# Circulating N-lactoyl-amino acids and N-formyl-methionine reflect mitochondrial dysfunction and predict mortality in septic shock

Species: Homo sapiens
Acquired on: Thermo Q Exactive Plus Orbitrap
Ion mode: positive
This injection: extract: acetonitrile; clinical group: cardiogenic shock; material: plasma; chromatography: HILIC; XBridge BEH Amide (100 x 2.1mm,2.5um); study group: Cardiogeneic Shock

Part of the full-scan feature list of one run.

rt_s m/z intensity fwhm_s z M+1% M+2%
344 122.071 1.0e8 6 1 7 -
344 144.048 3.6e7 6 1 6 4
344 144.927 2.0e7 3 - - -
344 160.901 5.3e6 3 - - -
344 193.151 4.8e6 7 1 6 -
344 184.094 4.7e6 7 - - -
344 218.943 3.1e6 5 - - -
344 300.946 3.0e6 3 - - -
344 78.956 3.0e6 5 - - -
344 81.045 2.1e6 5 - - -
344 78.046 1.3e6 6 - - -
344 123.068 9.9e5 6 - - -
345 284.972 2.1e7 7 1 7 6
345 202.969 8.5e6 7 - - -
345 120.966 8.0e6 6 - - -
345 308.933 2.8e6 6 - - -
345 266.109 2.4e6 9 - - -
345 191.114 1.9e6 8 - - -
345 175.140 1.4e6 6 - - -
345 390.936 1.2e6 5 - - -
347 122.010 8.9e6 6 - - -
347 366.975 5.8e6 8 1 10 8
347 286.016 5.3e6 6 - - -
347 448.978 4.1e6 8 1 12 6
347 284.009 3.6e6 6 1 9 -
347 244.006 1.3e6 6 - - -
347 309.976 1.2e6 6 - - -
347 368.019 1.1e6 6 - - -
347 204.013 9.3e5 6 - - -
348 105.996 7.9e6 28 - - -
348 144.985 3.6e6 8 - - -
348 530.981 2.3e6 8 1 16 -
348 186.986 1.7e6 9 - - -
348 450.022 1.7e6 5 - - -
348 532.025 1.2e6 5 - - -
348 612.984 1.1e6 10 - - -
348 448.015 1.0e6 5 - - -
348 366.012 1.0e6 5 - - -
348 530.017 8.6e5 5 - - -
349 104.989 2.3e6 9 - - -
